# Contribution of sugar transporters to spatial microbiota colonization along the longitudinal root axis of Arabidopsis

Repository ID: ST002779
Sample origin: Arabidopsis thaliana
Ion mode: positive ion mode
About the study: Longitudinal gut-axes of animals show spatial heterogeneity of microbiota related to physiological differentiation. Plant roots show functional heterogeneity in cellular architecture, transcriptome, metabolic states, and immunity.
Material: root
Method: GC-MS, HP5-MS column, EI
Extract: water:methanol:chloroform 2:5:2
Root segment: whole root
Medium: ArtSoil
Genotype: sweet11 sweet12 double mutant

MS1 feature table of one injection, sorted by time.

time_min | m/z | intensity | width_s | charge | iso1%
12.22 | 282.1 | 1.8e3 | 1 | - | -
12.23 | 262.1 | 4.3e3 | 2 | 1 | 26
12.25 | 129.0 | 3.6e3 | 2 | - | -
12.25 | 217.1 | 4.2e3 | 2 | - | -
12.25 | 116.0 | 2.7e3 | 2 | - | -
12.26 | 204.0 | 1.4e3 | 3 | - | -
12.27 | 83.0 | 2.1e3 | 3 | - | -
12.27 | 108.0 | 1.7e3 | 3 | - | -
12.28 | 192.1 | 7.8e3 | 2 | - | -
12.28 | 185.1 | 2.5e3 | 2 | - | -
12.28 | 138.1 | 2.1e3 | 3 | - | -
12.28 | 97.0 | 2.0e3 | 4 | - | -
12.28 | 94.0 | 1.7e3 | 2 | - | -
12.28 | 96.1 | 6.0e3 | 2 | - | -
12.28 | 61.0 | 4.8e3 | 2 | - | -
12.28 | 82.0 | 1.6e3 | 2 | - | -
12.28 | 110.0 | 2.8e3 | 3 | - | -
12.28 | 100.0 | 2.6e3 | 2 | - | -
12.28 | 136.0 | 1.4e3 | 2 | - | -
12.30 | 231.0 | 1.9e3 | 2 | - | -
12.33 | 188.1 | 3.7e3 | 2 | - | -
12.34 | 216.0 | 1.6e3 | 2 | - | -
12.34 | 189.0 | 1.3e3 | 2 | - | -
12.35 | 197.1 | 2.6e3 | 2 | - | -
12.35 | 86.0 | 2.4e3 | 2 | - | -
12.35 | 204.0 | 2.3e3 | 2 | - | -
12.35 | 286.1 | 1.5e3 | 2 | - | -
12.35 | 89.0 | 1.9e3 | 4 | - | -
12.36 | 221.0 | 2.1e3 | 2 | - | -
12.36 | 355.0 | 1.5e3 | 2 | 1 | 38
12.36 | 377.1 | 4.9e3 | 2 | 1 | 23
12.36 | 84.0 | 2.0e3 | 3 | - | -
12.37 | 397.2 | 6.4e3 | 2 | 1 | 28
12.37 | 129.0 | 4.3e3 | 3 | - | -
12.38 | 226.1 | 1.6e3 | 2 | - | -
12.38 | 117.0 | 9.5e3 | 2 | 1 | 16
12.38 | 145.0 | 2.4e3 | 2 | - | -
12.39 | 257.2 | 9.1e3 | 2 | 1 | 24
12.39 | 132.0 | 4.4e3 | 3 | - | -
12.41 | 210.9 | 2.2e3 | 3 | - | -
12.41 | 283.0 | 1.7e3 | 3 | 1 | 31
12.44 | 214.1 | 2.5e3 | 2 | 1 | 23
12.46 | 189.0 | 3.1e3 | 2 | 1 | 22
12.47 | 326.0 | 3.1e3 | 3 | - | -
12.47 | 591.2 | 2.1e3 | 2 | - | -
12.47 | 592.2 | 1.6e3 | 2 | - | -
12.48 | 271.1 | 5.9e3 | 1 | 1 | 20
12.48 | 169.0 | 2.3e3 | 2 | - | -
12.49 | 341.0 | 5.2e3 | 3 | 1 | 35
12.50 | 339.0 | 5.0e3 | 2 | - | -
12.50 | 489.1 | 3.8e3 | 2 | - | -
12.50 | 145.0 | 2.4e3 | 3 | - | -
12.50 | 250.9 | 2.3e3 | 2 | - | -
12.50 | 340.0 | 2.2e3 | 2 | - | -
12.50 | 295.0 | 2.0e3 | 4 | - | -
12.50 | 382.9 | 2.0e3 | 2 | - | -
12.50 | 245.1 | 7.7e3 | 2 | 1 | 25
12.50 | 384.9 | 7.4e3 | 2 | 1 | 37
12.50 | 417.0 | 5.7e3 | 2 | 1 | 30
12.50 | 325.0 | 5.4e3 | 2 | - | -
12.50 | 191.0 | 4.4e3 | 2 | - | -
12.50 | 399.0 | 4.4e3 | 2 | 1 | 42
12.50 | 205.0 | 3.8e3 | 2 | - | -
12.50 | 265.0 | 3.3e3 | 2 | - | -
12.50 | 193.0 | 2.9e3 | 2 | - | -
12.50 | 577.2 | 2.9e3 | 2 | 1 | 48
12.50 | 248.9 | 2.5e3 | 2 | - | -
12.50 | 490.0 | 2.2e3 | 2 | - | -
12.50 | 457.0 | 2.1e3 | 2 | 1 | 44
12.50 | 323.0 | 1.4e3 | 2 | - | -
12.50 | 579.2 | 1.3e3 | 2 | 1 | 38
12.50 | 252.9 | 1.3e3 | 2 | - | -
12.50 | 231.1 | 2.6e3 | 2 | - | -
12.50 | 473.0 | 2.1e3 | 2 | - | -
12.50 | 405.0 | 2.1e3 | 2 | - | -
12.50 | 491.0 | 1.7e3 | 2 | 1 | 40
12.50 | 97.0 | 1.5e3 | 8 | - | -
12.50 | 219.0 | 1.4e3 | 2 | - | -
12.50 | 578.1 | 1.4e3 | 2 | - | -
12.50 | 257.1 | 1.3e3 | 2 | - | -
12.56 | 243.0 | 1.4e3 | 2 | - | -
12.63 | 307.1 | 2.1e3 | 2 | 1 | 27
12.64 | 217.1 | 5.0e3 | 4 | - | -
12.64 | 275.1 | 1.5e3 | 2 | 1 | 25
12.65 | 245.1 | 3.7e3 | 4 | - | -
12.65 | 416.1 | 1.3e3 | 2 | - | -
12.65 | 342.1 | 1.3e3 | 1 | 1 | 34
12.67 | 74.1 | 7.4e3 | 2 | - | -
12.67 | 115.0 | 3.7e3 | 2 | - | -
12.67 | 102.0 | 2.0e3 | 2 | - | -
12.67 | 203.0 | 1.8e3 | 2 | - | -
12.67 | 144.0 | 1.6e3 | 2 | - | -
12.67 | 133.0 | 6.4e3 | 3 | - | -
12.67 | 100.0 | 6.2e3 | 2 | - | -
12.67 | 202.0 | 5.5e3 | 2 | - | -
12.67 | 159.0 | 4.1e3 | 2 | - | -
12.67 | 258.0 | 4.0e3 | 2 | - | -
12.67 | 189.0 | 3.6e3 | 2 | - | -
12.67 | 118.0 | 3.3e3 | 2 | - | -
12.67 | 190.0 | 2.6e3 | 2 | - | -
12.67 | 246.1 | 2.5e3 | 2 | - | -
12.67 | 333.1 | 2.2e3 | 2 | 1 | 37
12.67 | 216.0 | 1.9e3 | 2 | - | -
12.67 | 172.0 | 1.8e3 | 1 | - | -
12.67 | 84.0 | 1.6e3 | 2 | - | -
12.67 | 335.1 | 1.4e3 | 2 | - | -
12.67 | 124.9 | 1.3e3 | 2 | - | -
12.67 | 363.0 | 1.3e3 | 3 | - | -
12.67 | 218.1 | 6.9e3 | 2 | 1 | 24
12.67 | 305.1 | 3.2e3 | 2 | 1 | 29
12.67 | 213.0 | 3.2e3 | 2 | - | -
12.67 | 215.0 | 2.9e3 | 2 | - | -
12.67 | 128.0 | 2.6e3 | 2 | - | -
12.67 | 114.0 | 2.4e3 | 2 | - | -
12.67 | 348.1 | 2.3e3 | 2 | 1 | 39
12.67 | 243.1 | 2.3e3 | 2 | - | -
12.67 | 204.0 | 2.0e3 | 2 | - | -
12.67 | 336.1 | 1.5e3 | 2 | - | -
12.67 | 169.0 | 1.3e3 | 2 | - | -
12.68 | 408.2 | 2.1e3 | 2 | - | -
12.68 | 98.0 | 1.5e3 | 2 | - | -
12.68 | 259.0 | 1.3e3 | 2 | - | -
12.68 | 271.1 | 7.5e3 | 1 | 1 | 18
12.69 | 221.0 | 2.4e3 | 6 | - | -
12.74 | 197.1 | 5.3e3 | 3 | - | -
12.74 | 198.1 | 1.4e3 | 2 | - | -
12.74 | 212.1 | 3.6e3 | 2 | - | -
12.74 | 169.0 | 1.5e3 | 3 | - | -
12.75 | 174.1 | 3.1e3 | 2 | - | -
12.77 | 279.0 | 1.3e3 | 1 | 1 | 28
12.79 | 153.0 | 1.4e3 | 2 | - | -
12.79 | 197.1 | 7.5e3 | 2 | 1 | 18
12.79 | 212.1 | 4.2e3 | 2 | - | -
12.79 | 155.0 | 4.2e3 | 2 | - | -
12.79 | 71.0 | 1.8e3 | 7 | - | -
12.80 | 85.0 | 1.4e3 | 3 | - | -
12.82 | 307.2 | 9.3e3 | 2 | 1 | 30
12.82 | 189.0 | 4.0e3 | 2 | - | -
12.82 | 205.0 | 2.4e3 | 3 | - | -
12.82 | 89.0 | 1.6e3 | 3 | - | -
12.82 | 277.1 | 2.3e3 | 2 | - | -
12.82 | 233.1 | 1.5e3 | 2 | - | -
12.82 | 303.1 | 1.4e3 | 2 | - | -
12.83 | 169.0 | 2.1e3 | 2 | - | -
12.83 | 204.1 | 2.5e3 | 3 | - | -
12.83 | 187.0 | 1.9e3 | 2 | - | -
12.83 | 239.0 | 1.8e3 | 2 | - | -
12.84 | 416.1 | 2.6e3 | 2 | 1 | 40
12.84 | 313.0 | 1.7e3 | 1 | - | -
12.86 | 84.0 | 7.3e3 | 2 | - | -
12.86 | 83.1 | 6.9e3 | 2 | - | -
12.86 | 116.0 | 4.9e3 | 2 | - | -
12.86 | 229.1 | 4.3e3 | 2 | - | -
12.86 | 139.0 | 2.1e3 | 2 | - | -
12.86 | 142.0 | 1.5e3 | 2 | - | -
12.86 | 159.0 | 1.4e3 | 2 | - | -
12.86 | 157.0 | 7.2e3 | 2 | - | -
12.86 | 74.1 | 6.5e3 | 3 | - | -
12.86 | 90.0 | 5.2e3 | 2 | - | -
12.86 | 158.0 | 5.0e3 | 2 | - | -
12.86 | 275.1 | 3.1e3 | 2 | 1 | 29
12.86 | 230.1 | 2.3e3 | 2 | - | -
12.86 | 172.0 | 1.8e3 | 2 | - | -
12.86 | 257.0 | 1.8e3 | 2 | - | -
12.86 | 160.0 | 1.8e3 | 2 | - | -
12.86 | 140.0 | 1.7e3 | 2 | - | -
12.86 | 113.0 | 1.6e3 | 2 | - | -
12.86 | 144.0 | 1.5e3 | 2 | - | -
12.86 | 185.0 | 1.3e3 | 3 | - | -
12.87 | 258.0 | 1.5e3 | 2 | - | -
12.87 | 243.1 | 2.9e3 | 2 | - | -
12.90 | 224.0 | 1.4e3 | 2 | - | -
12.90 | 268.0 | 1.1e4 | 2 | 1 | 24
12.90 | 181.0 | 1.6e3 | 2 | - | -
12.90 | 199.1 | 8.9e3 | 2 | 1 | 18
12.90 | 166.0 | 2.3e3 | 2 | - | -
12.90 | 85.0 | 2.0e3 | 2 | - | -
12.91 | 232.0 | 1.3e3 | 2 | - | -
12.91 | 221.1 | 7.7e3 | 2 | - | -
12.91 | 128.0 | 3.1e3 | 3 | - | -
12.91 | 165.0 | 3.9e3 | 2 | - | -
12.91 | 261.1 | 2.9e3 | 2 | 1 | 25
12.91 | 110.0 | 1.8e3 | 3 | - | -
12.91 | 203.0 | 1.8e3 | 2 | - | -
12.92 | 129.0 | 4.7e3 | 2 | - | -
12.92 | 145.0 | 3.0e3 | 2 | - | -
12.92 | 205.1 | 2.1e3 | 2 | - | -
12.92 | 306.1 | 1.5e3 | 2 | - | -
12.92 | 288.0 | 1.3e3 | 1 | 1 | 25
12.92 | 222.1 | 1.7e3 | 3 | - | -
12.92 | 275.1 | 4.2e3 | 2 | 1 | 29
12.96 | 161.0 | 2.6e3 | 2 | - | -
12.96 | 348.1 | 1.8e3 | 1 | - | -
12.96 | 83.1 | 3.9e3 | 2 | - | -
12.96 | 95.0 | 2.3e3 | 2 | - | -
12.96 | 109.0 | 2.2e3 | 2 | - | -
12.96 | 102.0 | 1.6e3 | 3 | - | -
12.96 | 189.0 | 5.7e3 | 2 | 1 | 21
12.96 | 179.1 | 2.8e3 | 2 | - | -
12.96 | 180.1 | 2.7e3 | 2 | - | -
12.96 | 231.1 | 2.2e3 | 2 | - | -
12.96 | 230.1 | 1.7e3 | 2 | - | -
12.96 | 305.0 | 1.6e3 | 3 | - | -
12.96 | 274.0 | 1.4e3 | 2 | - | -
12.97 | 160.0 | 9.6e3 | 2 | - | -
12.97 | 84.1 | 6.2e3 | 2 | - | -
12.97 | 321.1 | 4.1e3 | 2 | 1 | 34
12.97 | 123.1 | 3.9e3 | 2 | - | -
12.97 | 156.1 | 3.7e3 | 2 | - | -
12.97 | 137.1 | 3.6e3 | 2 | - | -
12.97 | 96.0 | 2.5e3 | 3 | - | -
12.97 | 111.1 | 2.5e3 | 2 | - | -
12.97 | 82.0 | 2.4e3 | 2 | - | -
12.97 | 138.1 | 2.0e3 | 2 | - | -
12.97 | 124.0 | 1.4e3 | 2 | - | -
12.97 | 81.0 | 2.7e3 | 2 | - | -
12.97 | 151.1 | 1.9e3 | 3 | - | -
12.97 | 125.1 | 1.5e3 | 3 | - | -
12.97 | 293.1 | 1.4e3 | 2 | - | -
12.97 | 93.0 | 1.4e3 | 2 | - | -
12.97 | 245.0 | 1.3e3 | 3 | - | -
12.98 | 232.0 | 1.3e3 | 3 | - | -
12.99 | 145.0 | 1.9e3 | 2 | - | -
12.99 | 345.2 | 7.3e3 | 2 | 1 | 33
12.99 | 309.1 | 5.3e3 | 2 | 1 | 27
12.99 | 257.0 | 2.4e3 | 2 | - | -
12.99 | 360.1 | 2.3e3 | 2 | 1 | 35
12.99 | 219.0 | 1.4e3 | 3 | - | -
12.99 | 255.0 | 6.1e3 | 2 | 1 | 28
13.01 | 307.1 | 1.3e3 | 3 | 1 | 34
13.02 | 113.1 | 4.1e3 | 2 | - | -
13.02 | 114.1 | 3.3e3 | 2 | - | -
13.02 | 86.0 | 2.4e3 | 2 | - | -
13.03 | 267.0 | 1.4e3 | 1 | - | -
13.03 | 101.0 | 2.6e3 | 3 | - | -
13.04 | 333.2 | 8.1e3 | 1 | 1 | 32
13.04 | 191.1 | 6.9e3 | 2 | 1 | 17
13.04 | 129.0 | 5.1e3 | 2 | - | -
13.04 | 143.0 | 2.3e3 | 2 | - | -
13.04 | 116.0 | 2.0e3 | 2 | - | -
13.04 | 161.0 | 1.3e3 | 2 | - | -
13.04 | 189.0 | 4.6e3 | 1 | 1 | 24
13.04 | 243.1 | 2.8e3 | 3 | - | -
13.04 | 142.0 | 1.3e3 | 2 | - | -
13.05 | 260.1 | 2.5e3 | 2 | 1 | 30
13.06 | 242.2 | 9.1e3 | 2 | - | -
13.06 | 157.0 | 2.6e3 | 3 | - | -
13.07 | 70.0 | 2.9e3 | 3 | - | -
13.07 | 341.0 | 3.1e3 | 2 | - | -
13.07 | 296.1 | 2.1e3 | 2 | - | -
13.07 | 297.0 | 1.4e3 | 1 | - | -
13.07 | 370.1 | 1.3e3 | 1 | - | -
13.08 | 207.0 | 8.2e3 | 2 | 1 | 23
13.08 | 295.1 | 6.0e3 | 2 | - | -
13.08 | 281.0 | 4.8e3 | 2 | 1 | 29
13.08 | 369.0 | 2.8e3 | 2 | - | -
13.08 | 355.0 | 1.7e3 | 2 | - | -
13.08 | 326.9 | 1.6e3 | 2 | - | -
13.08 | 341.9 | 1.3e3 | 2 | - | -
13.09 | 173.0 | 1.4e3 | 3 | - | -
13.13 | 212.1 | 7.2e3 | 6 | 1 | 24
13.13 | 141.0 | 1.8e3 | 3 | - | -
13.13 | 153.0 | 2.3e3 | 3 | - | -
13.13 | 165.0 | 1.8e3 | 3 | - | -
13.13 | 152.0 | 1.7e3 | 3 | - | -
13.13 | 167.0 | 1.4e3 | 2 | - | -
13.14 | 169.0 | 1.9e3 | 3 | - | -
13.18 | 313.0 | 1.9e3 | 2 | - | -
13.18 | 417.1 | 1.9e3 | 1 | - | -
13.19 | 416.1 | 3.7e3 | 2 | - | -
13.20 | 430.1 | 2.3e3 | 2 | - | -
13.20 | 431.1 | 1.2e3 | 1 | - | -
13.23 | 299.0 | 2.8e3 | 1 | 1 | 19
13.25 | 208.0 | 3.1e3 | 2 | - | -
13.25 | 84.0 | 1.6e3 | 3 | - | -
13.25 | 202.0 | 1.3e3 | 2 | - | -
13.25 | 101.0 | 6.0e3 | 3 | - | -
13.25 | 81.0 | 1.8e3 | 3 | - | -
13.25 | 304.0 | 1.5e3 | 2 | - | -
13.25 | 156.0 | 8.1e3 | 2 | - | -
13.25 | 291.1 | 4.5e3 | 2 | - | -
13.25 | 89.0 | 3.8e3 | 2 | - | -
13.25 | 175.0 | 3.6e3 | 3 | 1 | 22
13.25 | 279.1 | 3.2e3 | 2 | 1 | 28
13.25 | 113.0 | 3.0e3 | 2 | - | -
13.25 | 115.0 | 2.9e3 | 3 | - | -
13.25 | 230.1 | 2.7e3 | 2 | - | -
13.25 | 135.0 | 2.6e3 | 3 | - | -
13.25 | 145.0 | 2.5e3 | 2 | - | -
13.25 | 292.0 | 1.8e3 | 2 | - | -
13.25 | 139.0 | 1.6e3 | 2 | - | -
13.25 | 215.0 | 1.6e3 | 2 | - | -
13.25 | 211.0 | 1.5e3 | 4 | - | -
13.25 | 329.0 | 1.3e3 | 2 | - | -
13.25 | 331.1 | 1.3e3 | 2 | - | -
13.25 | 151.0 | 1.3e3 | 3 | - | -
13.26 | 157.0 | 9.9e3 | 2 | - | -
13.26 | 229.1 | 9.1e3 | 2 | - | -
13.26 | 306.1 | 6.1e3 | 2 | - | -
13.26 | 333.2 | 5.9e3 | 2 | - | -
13.26 | 128.0 | 5.7e3 | 2 | - | -
13.26 | 278.1 | 5.6e3 | 2 | - | -
13.26 | 422.2 | 5.5e3 | 2 | - | -
13.26 | 216.1 | 4.6e3 | 2 | - | -
13.26 | 116.0 | 4.4e3 | 2 | - | -
13.26 | 305.1 | 4.0e3 | 2 | - | -
13.26 | 143.0 | 3.3e3 | 2 | - | -
13.26 | 132.0 | 3.0e3 | 3 | - | -
13.26 | 171.0 | 2.9e3 | 3 | - | -
13.26 | 188.1 | 2.6e3 | 2 | - | -
13.26 | 423.2 | 2.6e3 | 2 | - | -
13.26 | 161.0 | 2.5e3 | 2 | - | -
13.26 | 158.0 | 2.3e3 | 2 | - | -
13.26 | 150.0 | 2.1e3 | 3 | - | -
13.26 | 344.1 | 2.0e3 | 1 | - | -
13.26 | 222.0 | 1.8e3 | 2 | - | -
13.26 | 159.0 | 1.7e3 | 2 | - | -
13.26 | 271.1 | 1.6e3 | 2 | - | -
13.26 | 142.0 | 1.5e3 | 3 | - | -
13.26 | 170.0 | 1.4e3 | 3 | - | -
13.26 | 187.0 | 1.3e3 | 3 | - | -
13.26 | 87.9 | 1.2e3 | 3 | - | -
13.26 | 155.0 | 8.9e3 | 2 | - | -
13.26 | 72.1 | 4.5e3 | 3 | - | -
13.26 | 334.1 | 2.7e3 | 2 | 1 | 37
13.26 | 163.0 | 2.6e3 | 2 | - | -
13.26 | 177.0 | 2.3e3 | 2 | - | -
13.26 | 102.0 | 2.0e3 | 3 | - | -
13.26 | 395.1 | 2.0e3 | 2 | 1 | 39
13.26 | 231.0 | 1.8e3 | 3 | - | -
13.26 | 345.1 | 1.6e3 | 2 | - | -
13.26 | 83.0 | 1.5e3 | 3 | - | -
13.26 | 201.1 | 1.4e3 | 3 | - | -
13.26 | 424.2 | 1.2e3 | 2 | - | -
13.27 | 186.1 | 4.9e3 | 3 | - | -
13.27 | 174.1 | 4.0e3 | 2 | - | -
13.28 | 172.0 | 1.6e3 | 4 | - | -
13.31 | 257.1 | 2.1e3 | 2 | 1 | 26
13.37 | 271.2 | 2.4e3 | 2 | 1 | 28
13.38 | 66.9 | 1.3e3 | 5 | - | -
13.39 | 295.0 | 1.9e3 | 2 | - | -
13.41 | 217.0 | 3.5e3 | 2 | - | -
13.41 | 205.1 | 3.5e3 | 2 | 1 | 25
13.41 | 146.0 | 2.6e3 | 2 | - | -
13.42 | 87.0 | 2.2e3 | 3 | - | -
13.42 | 116.0 | 1.1e4 | 2 | - | -
13.42 | 189.0 | 1.2e3 | 3 | - | -
13.43 | 103.0 | 8.1e3 | 3 | - | -
13.43 | 88.0 | 1.9e3 | 3 | - | -
13.43 | 104.0 | 1.4e3 | 3 | - | -
13.43 | 161.1 | 4.7e3 | 2 | 1 | 16
13.43 | 101.0 | 3.8e3 | 2 | - | -
13.48 | 231.1 | 3.2e3 | 4 | - | -
13.49 | 259.1 | 5.0e3 | 3 | 1 | 30
13.49 | 349.1 | 4.2e3 | 3 | 1 | 29
13.50 | 173.0 | 2.1e3 | 3 | - | -
13.51 | 100.0 | 8.2e3 | 2 | - | -
13.51 | 186.1 | 5.9e3 | 2 | - | -
13.51 | 172.0 | 3.3e3 | 2 | - | -
13.51 | 341.1 | 2.4e3 | 3 | - | -
13.51 | 187.0 | 1.8e3 | 3 | - | -
13.51 | 294.1 | 2.4e3 | 2 | - | -
13.52 | 293.1 | 4.3e3 | 2 | - | -
13.52 | 191.0 | 4.1e3 | 3 | - | -
13.52 | 393.1 | 3.0e3 | 2 | - | -
13.52 | 277.1 | 1.6e3 | 2 | - | -
13.52 | 222.0 | 1.2e3 | 2 | - | -
13.52 | 307.1 | 6.3e3 | 2 | 1 | 34
13.52 | 334.1 | 6.3e3 | 2 | - | -
13.52 | 189.0 | 6.1e3 | 2 | - | -
13.52 | 221.1 | 4.4e3 | 2 | - | -
13.52 | 335.1 | 3.3e3 | 2 | 1 | 28
13.52 | 306.1 | 2.7e3 | 2 | - | -
13.52 | 190.0 | 1.8e3 | 2 | - | -
13.52 | 430.1 | 1.7e3 | 2 | 1 | 32
13.52 | 394.2 | 9.0e3 | 2 | 1 | 40
13.52 | 117.0 | 7.8e3 | 3 | - | -
13.52 | 319.1 | 7.5e3 | 2 | 1 | 32
13.52 | 305.1 | 3.8e3 | 3 | - | -
13.52 | 322.1 | 2.0e3 | 2 | 1 | 33
13.52 | 511.2 | 2.0e3 | 2 | 1 | 44
13.52 | 421.1 | 1.5e3 | 2 | 1 | 42
13.52 | 379.0 | 1.3e3 | 2 | - | -
13.53 | 285.0 | 1.7e3 | 2 | 1 | 22
13.53 | 192.9 | 1.6e3 | 3 | - | -
13.53 | 225.0 | 1.4e3 | 2 | - | -
13.53 | 315.1 | 7.4e3 | 1 | 1 | 25
13.53 | 370.1 | 4.9e3 | 2 | 1 | 31
13.53 | 445.2 | 4.9e3 | 1 | 1 | 48
13.53 | 256.0 | 3.1e3 | 1 | - | -
13.53 | 387.1 | 2.6e3 | 2 | 1 | 40
13.53 | 328.0 | 1.9e3 | 2 | - | -
13.53 | 209.0 | 1.3e3 | 3 | - | -
13.53 | 101.0 | 7.0e3 | 4 | - | -
13.53 | 211.0 | 4.1e3 | 3 | - | -
13.53 | 373.0 | 2.0e3 | 1 | 1 | 25
13.53 | 241.0 | 2.0e3 | 2 | - | -
13.53 | 389.0 | 1.3e3 | 1 | - | -
13.54 | 314.0 | 1.5e3 | 2 | - | -
13.54 | 66.9 | 1.5e3 | 25 | - | -
